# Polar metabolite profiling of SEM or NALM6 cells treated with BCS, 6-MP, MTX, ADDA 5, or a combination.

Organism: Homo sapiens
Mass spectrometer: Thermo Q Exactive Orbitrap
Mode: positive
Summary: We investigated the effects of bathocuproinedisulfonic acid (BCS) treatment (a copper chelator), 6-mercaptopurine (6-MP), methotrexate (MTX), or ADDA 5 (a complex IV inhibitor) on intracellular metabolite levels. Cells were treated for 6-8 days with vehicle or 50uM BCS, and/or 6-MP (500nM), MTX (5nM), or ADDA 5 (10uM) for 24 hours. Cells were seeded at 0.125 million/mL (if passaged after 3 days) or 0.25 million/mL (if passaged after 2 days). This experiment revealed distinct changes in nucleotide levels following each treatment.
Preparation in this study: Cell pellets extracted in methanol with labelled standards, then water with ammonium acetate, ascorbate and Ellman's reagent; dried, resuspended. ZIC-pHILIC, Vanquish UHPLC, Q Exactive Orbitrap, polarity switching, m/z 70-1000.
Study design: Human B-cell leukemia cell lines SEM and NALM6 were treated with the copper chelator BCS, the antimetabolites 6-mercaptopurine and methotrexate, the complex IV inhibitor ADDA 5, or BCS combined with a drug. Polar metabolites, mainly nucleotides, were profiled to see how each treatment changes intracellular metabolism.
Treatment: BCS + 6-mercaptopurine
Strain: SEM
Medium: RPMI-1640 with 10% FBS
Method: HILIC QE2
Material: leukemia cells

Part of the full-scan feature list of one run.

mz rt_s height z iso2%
84.963 1119 4.4e5 - -
128.935 1119 4.3e5 - -
356.913 1119 4.2e5 - -
315.937 1119 3.1e5 - -
128.972 1119 2.6e5 - -
488.869 1119 2.4e5 - -
234.898 1119 2.1e5 - -
203.223 1119 1.5e5 - -
400.837 1120 2.4e5 - -
234.077 1120 2.2e5 - -
89.060 1120 1.9e5 - -
128.947 1122 1.6e6 - -
128.943 1122 6.3e5 - -
129.139 1122 5.9e5 - -
528.855 1122 5.7e5 - -
824.764 1122 5.3e5 - -
340.865 1122 5.1e5 - -
413.266 1122 5.0e5 - -
83.060 1122 3.3e5 - -
793.765 1122 3.3e5 - -
606.295 1122 2.4e5 - -
822.743 1122 2.2e5 - -
876.276 1122 1.4e5 - -
685.828 1123 1.2e6 - -
866.759 1123 9.6e5 - -
625.801 1123 8.9e5 - -
855.764 1123 6.6e5 - -
895.784 1123 6.3e5 - -
751.772 1123 4.9e5 - -
234.902 1123 3.8e5 - -
908.745 1123 3.5e5 - -
593.330 1123 2.8e5 - -
616.814 1123 2.7e5 - -
972.720 1123 2.5e5 - -
770.312 1123 2.2e5 - -
549.869 1123 2.2e5 - -
520.340 1123 2.1e5 - -
73.195 1123 2.0e5 - -
70.315 1123 1.5e5 - -
605.791 1125 1.7e6 - -
749.801 1125 1.2e6 - -
274.926 1125 1.1e6 - -
959.756 1125 9.5e5 - -
398.884 1125 9.4e5 - -
791.792 1125 9.2e5 - -
572.804 1125 8.9e5 - -
332.868 1125 8.4e5 - -
678.768 1125 7.9e5 - -
601.847 1125 7.8e5 - -
674.836 1125 7.5e5 - -
157.084 1125 7.0e5 - -
897.756 1125 5.7e5 - -
274.935 1125 5.1e5 - -
504.805 1125 3.9e5 - -
559.855 1125 3.9e5 - -
795.738 1125 3.5e5 - -
866.724 1125 3.3e5 - -
889.745 1125 2.8e5 - -
981.738 1125 2.6e5 - -
85.219 1125 2.3e5 - -
104.008 1125 2.2e5 - -
462.877 1125 2.1e5 - -
990.758 1126 1.8e6 1 -
968.775 1126 1.7e6 - -
656.801 1126 1.2e6 - -
603.819 1126 1.2e6 - -
802.782 1126 1.1e6 - -
780.801 1126 1.1e6 - -
292.876 1126 1.1e6 - -
950.738 1126 1.1e6 - -
234.930 1126 1.1e6 - -
870.701 1126 1.1e6 - -
811.802 1126 1.0e6 - -
625.787 1126 9.7e5 - -
274.897 1126 8.8e5 - -
645.810 1126 8.6e5 - -
932.703 1126 8.0e5 - -
667.792 1126 7.8e5 - -
771.781 1126 7.6e5 - -
316.920 1126 7.1e5 - -
823.795 1126 5.1e5 - -
939.748 1126 5.1e5 - -
946.791 1126 4.3e5 - -
835.756 1126 4.2e5 - -
438.832 1126 4.2e5 - -
765.740 1126 4.2e5 - -
542.322 1126 4.1e5 2 -
311.219 1126 3.6e5 - -
837.718 1126 3.4e5 - -
842.801 1126 3.3e5 - -
949.266 1126 3.3e5 - -
250.949 1126 3.2e5 - -
753.745 1126 3.2e5 - -
907.276 1126 3.1e5 2 -
845.275 1126 3.0e5 - -
213.146 1126 2.8e5 - -
193.131 1126 2.7e5 - -
792.294 1126 2.6e5 - -
316.188 1126 2.6e5 - -
334.865 1126 2.6e5 - -
